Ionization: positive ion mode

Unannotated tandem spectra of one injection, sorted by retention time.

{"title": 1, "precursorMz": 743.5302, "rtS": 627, "mz": [740.5071,740.1715,740.8364,273.1814,679.4562,739.9791,740.9900,563.3835,737.5024,741.8517], "relInt": [100,89,68,19,18,18,16,15,15,15]}

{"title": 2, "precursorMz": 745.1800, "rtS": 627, "mz": [745.1795,743.5201,743.1902,117.0913,742.5227,380.2423,737.4931,363.9166,438.2847,302.2081], "relInt": [100,4,3,3,2,2,2,2,2,2]}

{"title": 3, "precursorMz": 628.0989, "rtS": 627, "mz": [628.1021,625.0303,560.8535,620.6754,450.8103,410.7560,623.4969,307.1487,415.2656,346.1166], "relInt": [100,19,11,10,10,8,8,8,8,7]}

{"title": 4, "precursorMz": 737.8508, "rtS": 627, "mz": [734.8331,735.1622,735.4917,735.8354,467.3089,438.2941,734.5215,734.0314,525.3449,99.0797], "relInt": [100,98,58,52,38,30,29,21,19,19]}

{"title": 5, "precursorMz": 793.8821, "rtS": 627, "mz": [793.8759,774.1927,789.8598,791.5445,775.2168,789.5469,790.5508,792.2194,186.1234,99.0798], "relInt": [100,13,10,8,8,8,6,6,6,6]}

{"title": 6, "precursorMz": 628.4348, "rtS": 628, "mz": [628.4315,626.6621,626.4608,186.1335,304.9416,594.5101,372.8987,611.4118,110.0695,626.4216], "relInt": [100,6,4,4,4,4,3,3,3,3]}

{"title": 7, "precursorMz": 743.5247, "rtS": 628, "mz": [740.4990,740.1750,740.8353,741.1827,247.8340,621.4158,487.3165,313.1926,741.4906,363.9153], "relInt": [100,69,64,41,33,26,26,24,22,19]}

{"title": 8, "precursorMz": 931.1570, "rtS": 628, "mz": [931.1529,901.6359,929.6379,902.6608,927.6332,825.2116,929.1312,793.5508,927.1310,927.9045], "relInt": [100,17,11,11,8,6,6,6,6,6]}

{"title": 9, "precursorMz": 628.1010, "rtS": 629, "mz": [628.0990,624.5282,81.0310,301.2262,625.5128,185.1383,626.4164,436.2944,597.7770,371.2676], "relInt": [100,9,4,4,4,4,4,3,3,3]}

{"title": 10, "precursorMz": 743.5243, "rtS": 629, "mz": [740.5023,740.1717,740.8389,117.0905,741.5193,743.5225,305.8716,725.4929,739.8276,175.1323], "relInt": [100,89,77,65,56,44,43,36,35,33]}

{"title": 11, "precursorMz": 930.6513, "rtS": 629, "mz": [930.6519,928.6859,744.8432,901.6299,329.2219,926.6360,313.1678,583.9075,910.6464,793.9117], "relInt": [100,10,9,7,5,5,5,5,5,5]}

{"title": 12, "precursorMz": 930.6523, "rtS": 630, "mz": [930.6547,928.6734,928.1645,928.6345,745.5065,871.8989,872.2676,902.1400,927.1589,926.6298], "relInt": [100,15,13,11,6,6,6,6,6,5]}

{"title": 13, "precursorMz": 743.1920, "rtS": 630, "mz": [740.5030,740.8371,467.3126,740.1707,741.5162,740.2444,741.6038,313.2008,325.2186,612.4103], "relInt": [100,70,50,45,42,36,30,30,29,29]}

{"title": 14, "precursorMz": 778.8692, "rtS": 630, "mz": [774.8627,778.8646,775.2041,775.5331,759.5190,774.5374,759.8398,777.0490,775.8697,563.3732], "relInt": [100,78,75,54,26,21,20,14,13,13]}

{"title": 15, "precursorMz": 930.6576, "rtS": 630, "mz": [930.6547,928.1758,928.6490,927.6227,901.6170,871.5877,759.5075,927.8867,808.2062,926.6121], "relInt": [100,9,7,6,6,5,5,4,4,4]}

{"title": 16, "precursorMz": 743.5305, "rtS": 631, "mz": [740.4985,740.1614,740.8372,740.8817,743.5237,740.2391,740.0261,409.2632,737.5000,679.4565], "relInt": [100,52,50,48,48,43,42,38,36,34]}

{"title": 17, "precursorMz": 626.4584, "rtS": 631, "mz": [623.0288,623.4197,623.5169,624.0291,623.1719,541.0043,622.9062,624.5269,245.9457,214.1507], "relInt": [100,47,47,45,25,20,19,19,15,13]}
